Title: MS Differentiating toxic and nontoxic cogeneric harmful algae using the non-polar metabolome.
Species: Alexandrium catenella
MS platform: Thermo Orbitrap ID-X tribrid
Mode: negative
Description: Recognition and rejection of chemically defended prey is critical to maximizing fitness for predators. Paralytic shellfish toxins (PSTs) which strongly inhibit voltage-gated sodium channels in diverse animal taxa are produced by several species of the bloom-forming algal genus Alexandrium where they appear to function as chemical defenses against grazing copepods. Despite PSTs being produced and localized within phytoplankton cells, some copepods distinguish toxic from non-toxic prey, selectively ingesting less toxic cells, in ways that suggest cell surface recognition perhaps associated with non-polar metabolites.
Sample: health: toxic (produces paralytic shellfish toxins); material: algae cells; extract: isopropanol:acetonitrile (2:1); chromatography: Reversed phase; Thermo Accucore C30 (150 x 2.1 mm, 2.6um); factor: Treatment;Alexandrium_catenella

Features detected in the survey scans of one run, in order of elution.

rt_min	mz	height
2.78	1173.762	2.7e5
2.78	202.993	2.3e5
2.78	867.473	1.9e5
2.78	1784.112	1.2e5
2.78	804.447	1.0e5
2.78	682.526	4.7e5
2.78	818.083	4.3e5
2.78	804.925	4.3e5
2.78	857.506	4.0e5
2.78	991.520	2.5e5
2.78	805.915	2.2e5
2.78	824.311	2.1e5
2.78	798.916	1.9e5
2.78	819.097	1.9e5
2.78	924.451	1.6e5
2.78	1645.921	1.5e5
2.78	825.339	1.1e5
2.79	1069.536	2.5e5
2.79	1723.011	2.2e5
2.79	866.470	2.1e5
2.79	765.441	1.9e5
2.79	671.428	1.6e5
2.80	683.428	5.6e5
2.80	1568.907	1.8e5
2.80	1692.989	1.6e5
2.80	855.491	1.1e5
2.81	623.452	4.9e5
2.81	869.564	3.3e5
2.81	666.495	3.2e5
2.81	1000.674	3.0e5
2.81	457.402	2.6e5
2.81	1013.549	1.3e5
2.81	711.409	1.2e5
2.82	683.474	3.4e5
2.82	715.418	3.3e5
2.82	697.407	3.0e5
2.82	541.412	1.9e5
2.82	913.584	1.8e5
2.82	772.558	1.8e5
2.82	923.447	1.8e5
2.82	299.099	1.7e5
2.82	1265.984	1.7e5
2.82	1262.914	1.3e5
2.83	744.527	3.2e5
2.84	801.480	5.2e5
2.84	1161.590	2.6e5
2.84	904.580	2.0e5
2.84	1270.772	1.5e5
2.85	594.456	2.7e5
2.85	1823.120	1.7e5
2.85	505.333	1.1e5
2.86	958.546	3.2e5
2.86	1726.039	3.0e5
2.86	1821.116	2.2e5
2.86	1118.545	2.2e5
2.87	594.550	2.4e5
2.87	586.384	2.2e5
2.87	459.327	2.0e5
2.87	1020.554	1.3e5
2.88	762.516	4.6e5
2.88	723.436	2.2e5
2.88	767.474	2.2e5
2.88	582.643	1.6e5
2.88	598.406	1.6e5
2.88	1850.840	1.5e5
2.89	911.499	5.3e5
2.89	1248.904	3.9e5
2.89	1117.542	2.8e5
2.89	1225.959	2.7e5
2.89	767.462	2.3e5
2.89	732.526	2.3e5
2.89	1037.239	1.7e5
2.89	680.511	3.2e5
2.89	1272.867	2.9e5
2.90	580.339	4.4e5
2.90	655.388	3.9e5
2.90	763.520	2.6e5
2.90	805.448	2.3e5
2.90	842.515	2.2e5
2.91	803.197	3.7e5
2.91	924.642	3.2e5
2.91	658.433	2.3e5
2.91	443.248	2.2e5
2.91	170.833	1.5e5
2.92	1720.019	4.3e5
2.92	868.514	3.6e5
2.92	861.593	3.6e5
2.92	889.536	3.4e5
2.92	811.488	3.3e5
2.92	462.359	3.2e5
2.92	639.447	2.7e5
2.92	231.932	1.8e5
2.92	763.479	1.5e5
2.92	833.485	1.4e5
2.93	197.808	5.5e5
2.93	195.811	4.1e5
2.93	927.533	2.5e5
2.93	199.805	2.4e5
2.93	959.827	2.3e5
2.93	950.600	2.0e5
2.93	1529.934	1.8e5
2.93	487.395	1.8e5
2.93	897.504	1.5e5
2.93	906.595	1.5e5
2.93	678.495	1.4e5
2.93	787.467	1.3e5
2.94	772.490	2.9e5
2.94	299.099	2.5e5
2.94	711.423	2.5e5
2.94	959.566	1.9e5
2.95	829.439	2.3e5
2.95	999.536	2.2e5
2.95	965.633	2.1e5
2.95	1099.568	2.1e5
2.95	976.537	2.0e5
2.95	770.542	1.5e5
2.95	355.285	1.5e5
2.95	894.551	1.4e5
2.95	812.492	1.4e5
2.95	226.995	9.4e4
2.96	403.346	5.1e5
2.96	764.532	4.7e5
2.96	527.353	3.4e5
2.96	781.752	3.2e5
2.96	159.975	1.8e5
2.96	259.002	1.4e5
2.96	712.501	1.4e5
2.96	670.482	1.3e5
2.96	192.989	1.2e5
2.96	705.429	1.2e5
2.96	423.007	1.2e5
2.96	368.999	1.1e5
2.96	463.363	1.0e5
2.96	391.001	9.8e4
2.96	854.583	9.6e4
2.96	623.452	9.5e4
2.96	273.017	9.4e4
2.96	469.030	9.2e4
2.97	1255.670	3.1e5
2.97	1262.913	1.8e5
2.97	790.499	1.7e5
2.97	1062.925	1.6e5
2.97	405.017	1.2e5
2.97	850.568	1.1e5
2.97	355.019	1.1e5
2.97	896.591	1.0e5
2.97	451.002	8.9e4
2.98	867.493	3.7e5
2.98	667.396	1.6e5
2.98	1555.947	1.4e5
2.98	453.359	1.4e5
2.98	827.496	1.0e5
2.99	664.479	3.7e5
2.99	856.485	3.5e5
2.99	696.505	3.1e5
2.99	1587.986	2.0e5
2.99	611.500	1.6e5
2.99	853.579	1.6e5
2.99	1701.981	1.5e5
2.99	796.558	1.3e5
2.99	667.479	1.2e5
2.99	894.502	9.3e4
2.99	579.027	9.2e4
3.00	865.492	1.9e5
3.00	301.217	1.8e5
3.00	853.014	1.1e5
3.01	793.490	3.3e5
3.01	618.458	3.3e5
3.01	789.495	3.3e5
3.01	170.833	2.0e5
3.01	832.616	1.7e5
3.01	846.460	1.6e5
3.01	1019.643	1.6e5
3.01	1631.981	1.5e5
3.01	1824.077	1.1e5
3.01	1589.988	1.1e5
3.01	799.467	9.6e4
3.01	695.510	3.7e5
3.01	346.177	2.6e5
3.01	828.518	2.2e5
3.01	956.329	2.1e5
3.01	954.332	1.9e5
3.01	172.830	1.7e5
3.01	1876.040	1.6e5
3.01	461.364	1.3e5
3.02	940.513	5.7e5
3.02	941.516	2.2e5
3.02	517.267	2.0e5
3.02	168.836	1.4e5
3.03	1398.960	5.4e5
3.03	1675.975	4.2e5
3.03	851.495	1.9e5
3.03	1005.502	1.8e5
3.03	193.816	9.6e4
3.04	689.463	5.0e5
3.04	1051.256	2.6e5
3.04	1475.911	2.6e5
3.04	1018.640	2.2e5
3.04	1877.040	1.5e5
3.04	162.839	1.2e5
